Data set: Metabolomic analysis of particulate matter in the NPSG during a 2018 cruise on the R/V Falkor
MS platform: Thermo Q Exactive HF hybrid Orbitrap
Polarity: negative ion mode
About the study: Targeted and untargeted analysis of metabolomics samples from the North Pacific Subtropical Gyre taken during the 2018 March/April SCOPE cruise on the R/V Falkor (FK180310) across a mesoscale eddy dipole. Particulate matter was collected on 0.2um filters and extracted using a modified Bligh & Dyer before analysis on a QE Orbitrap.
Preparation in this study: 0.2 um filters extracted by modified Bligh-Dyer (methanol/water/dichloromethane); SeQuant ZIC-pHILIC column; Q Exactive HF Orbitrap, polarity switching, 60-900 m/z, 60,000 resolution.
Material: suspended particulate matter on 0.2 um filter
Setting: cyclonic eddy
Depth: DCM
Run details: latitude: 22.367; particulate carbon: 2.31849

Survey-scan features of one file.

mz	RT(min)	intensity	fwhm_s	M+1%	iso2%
508.850	19.80	3.1e5	17	-	-
189.078	19.80	3.0e5	13	-	-
177.077	19.80	2.8e5	13	-	-
173.046	19.80	2.6e5	15	-	-
161.046	19.80	2.1e5	6	-	-
129.055	19.80	2.1e5	13	-	-
134.972	19.80	1.4e5	15	-	-
462.850	19.82	6.1e5	23	37	-
90.009	19.82	4.0e5	13	-	-
392.855	19.82	3.9e5	51	-	-
410.368	19.82	3.1e5	18	-	-
337.889	19.82	2.0e5	17	-	-
61.010	19.82	1.8e5	7	-	-
352.863	19.83	4.6e5	35	-	-
381.880	19.83	3.4e5	8	-	-
813.734	19.83	2.3e5	7	-	-
655.788	19.83	2.2e5	14	-	-
462.868	19.83	1.9e5	15	-	-
140.933	19.85	1.8e5	15	-	-
286.891	19.86	6.1e5	40	-	-
344.877	19.86	4.9e5	49	-	-
343.897	19.86	1.8e5	11	-	-
397.860	19.88	5.8e5	32	-	-
61.002	19.88	3.0e5	13	-	-
663.806	19.88	2.7e5	16	-	-
378.874	19.88	2.5e5	46	-	-
304.404	19.88	2.4e5	36	-	-
78.918	19.89	1.5e5	15	-	-
549.319	19.91	3.0e5	6	-	-
463.351	19.91	2.3e5	10	-	-
82.974	19.91	2.0e5	31	-	-
470.838	19.91	2.0e5	7	-	-
61.009	19.91	1.8e5	8	-	-
87.044	19.91	1.7e5	4	-	-
496.836	19.92	2.6e5	13	-	-
576.802	19.92	1.9e5	19	-	-
248.927	19.92	1.4e5	4	-	-
182.955	19.92	1.4e5	9	-	-
60.947	19.94	3.3e5	47	-	-
769.772	19.94	1.9e5	13	-	-
96.910	19.94	1.8e5	7	-	-
123.901	19.94	1.6e5	13	-	-
311.892	19.95	4.4e5	74	-	-
523.819	19.95	3.2e5	25	-	-
91.021	19.95	1.7e5	26	-	-
129.055	19.95	1.6e5	7	-	-
94.913	19.98	2.2e5	20	-	-
364.873	20.00	5.5e5	30	-	-
648.119	20.00	1.7e5	5	-	-
118.951	20.00	1.6e5	6	-	-
199.170	20.01	1.3e5	6	-	-
73.028	20.01	1.3e5	11	-	-
369.386	20.03	1.7e5	12	-	-
410.368	20.03	1.5e5	8	-	-
161.951	20.04	1.6e5	7	-	-
225.968	20.04	1.6e5	9	-	-
180.932	20.04	1.6e5	8	-	-
646.791	20.06	3.4e5	19	-	-
144.056	20.06	2.9e5	6	-	-
410.867	20.06	1.9e5	7	-	-
789.405	20.07	3.0e5	8	-	-
688.765	20.07	2.8e5	12	-	-
838.058	20.07	2.5e5	5	-	-
694.266	20.07	2.4e5	8	-	-
458.859	20.07	2.1e5	4	-	-
157.122	20.07	2.0e5	14	-	-
549.319	20.07	1.6e5	10	-	-
683.773	20.09	3.2e5	9	-	-
514.819	20.09	2.9e5	26	-	-
780.232	20.09	2.2e5	9	-	-
524.806	20.09	2.0e5	9	-	-
663.277	20.09	1.9e5	6	-	-
794.730	20.10	2.7e5	11	-	-
337.390	20.10	2.2e5	8	-	-
602.305	20.10	2.1e5	7	-	-
841.706	20.10	1.9e5	11	-	-
249.977	20.10	1.8e5	17	-	-
503.824	20.12	5.0e5	12	-	-
124.000	20.12	5.0e5	15	-	-
727.753	20.12	3.1e5	26	-	-
351.874	20.12	2.7e5	12	-	-
312.893	20.12	2.5e5	14	-	-
575.789	20.12	2.3e5	12	-	-
150.066	20.13	6.7e5	7	-	-
123.055	20.13	6.5e5	4	-	-
157.051	20.13	6.0e5	5	-	-
124.050	20.13	5.8e5	4	-	-
133.040	20.13	5.6e5	6	-	-
110.035	20.13	5.4e5	5	-	-
90.009	20.13	5.4e5	8	-	-
149.046	20.13	5.3e5	4	-	-
189.078	20.13	5.0e5	7	-	-
162.066	20.13	5.0e5	4	-	-
312.876	20.13	4.8e5	31	-	-
418.841	20.13	4.8e5	29	-	-
93.008	20.13	4.8e5	4	-	-
171.067	20.13	4.6e5	4	-	-
138.066	20.13	4.2e5	6	-	-
116.024	20.13	4.0e5	7	-	-
97.040	20.13	4.0e5	8	-	-
